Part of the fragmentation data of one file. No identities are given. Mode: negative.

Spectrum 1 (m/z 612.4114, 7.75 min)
data <- data.frame(mz = c(57.0342, 84.0454, 255.2332, 612.4124),
  intensity = c(3, 57, 5, 100))

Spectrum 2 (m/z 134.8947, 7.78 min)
data <- data.frame(mz = c(132.9002, 134.8947),
  intensity = c(5, 100))

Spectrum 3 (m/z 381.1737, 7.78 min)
data <- data.frame(mz = c(99.9259, 115.9208, 116.9286, 381.1744),
  intensity = c(17, 10, 26, 100))

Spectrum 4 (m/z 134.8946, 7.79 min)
data <- data.frame(mz = c(99.9258, 117.9186, 134.8948),
  intensity = c(2, 1, 100))

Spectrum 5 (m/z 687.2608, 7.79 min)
data <- data.frame(mz = c(687.2607),
  intensity = c(100))

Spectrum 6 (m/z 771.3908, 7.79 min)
data <- data.frame(mz = c(771.3904),
  intensity = c(100))

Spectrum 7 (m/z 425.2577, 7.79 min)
data <- data.frame(mz = c(96.9601, 425.2580),
  intensity = c(15, 100))

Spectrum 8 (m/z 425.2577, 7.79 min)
data <- data.frame(mz = c(96.9601, 425.2564),
  intensity = c(15, 100))

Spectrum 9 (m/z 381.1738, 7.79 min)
data <- data.frame(mz = c(381.1736),
  intensity = c(100))

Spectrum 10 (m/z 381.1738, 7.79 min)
data <- data.frame(mz = c(99.9258, 115.9206, 116.9285, 381.1741),
  intensity = c(58, 34, 100, 87))

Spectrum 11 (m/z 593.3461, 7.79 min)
data <- data.frame(mz = c(593.3463),
  intensity = c(100))

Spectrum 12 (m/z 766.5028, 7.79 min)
data <- data.frame(mz = c(766.5028),
  intensity = c(100))

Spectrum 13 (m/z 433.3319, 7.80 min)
data <- data.frame(mz = c(433.3318),
  intensity = c(100))

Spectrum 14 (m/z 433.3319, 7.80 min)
data <- data.frame(mz = c(78.9589, 152.9957, 371.2953, 415.3228, 433.3383),
  intensity = c(4, 13, 4, 3, 100))

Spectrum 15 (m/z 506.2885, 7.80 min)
data <- data.frame(mz = c(506.2884),
  intensity = c(100))

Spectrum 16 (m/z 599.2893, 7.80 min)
data <- data.frame(mz = c(599.2894),
  intensity = c(100))

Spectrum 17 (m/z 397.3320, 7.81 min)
data <- data.frame(mz = c(397.3321),
  intensity = c(100))

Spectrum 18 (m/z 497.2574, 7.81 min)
data <- data.frame(mz = c(99.9258, 115.9208, 116.9287, 479.2481, 497.2565),
  intensity = c(33, 29, 73, 6, 100))

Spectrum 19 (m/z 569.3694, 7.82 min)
data <- data.frame(mz = c(569.3695),
  intensity = c(100))

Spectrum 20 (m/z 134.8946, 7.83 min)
data <- data.frame(mz = c(99.9258, 134.8948),
  intensity = c(7, 100))

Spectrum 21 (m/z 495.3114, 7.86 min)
data <- data.frame(mz = c(495.3116),
  intensity = c(100))

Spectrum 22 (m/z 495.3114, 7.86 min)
data <- data.frame(mz = c(495.3114),
  intensity = c(100))

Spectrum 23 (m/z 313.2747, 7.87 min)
data <- data.frame(mz = c(267.2695, 313.2751),
  intensity = c(28, 100))

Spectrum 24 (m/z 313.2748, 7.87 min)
data <- data.frame(mz = c(267.2695, 313.2751),
  intensity = c(28, 100))

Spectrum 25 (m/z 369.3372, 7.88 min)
data <- data.frame(mz = c(323.3321, 369.3377),
  intensity = c(2, 100))

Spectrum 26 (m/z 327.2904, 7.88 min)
data <- data.frame(mz = c(281.2851, 327.2907),
  intensity = c(23, 100))

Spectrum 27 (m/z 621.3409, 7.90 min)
data <- data.frame(mz = c(621.3409),
  intensity = c(100))

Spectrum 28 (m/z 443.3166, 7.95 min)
data <- data.frame(mz = c(59.0135, 443.3169),
  intensity = c(22, 100))

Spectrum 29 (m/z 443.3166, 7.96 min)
data <- data.frame(mz = c(443.3165),
  intensity = c(100))

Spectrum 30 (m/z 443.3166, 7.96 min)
data <- data.frame(mz = c(59.0136, 443.3169),
  intensity = c(53, 100))
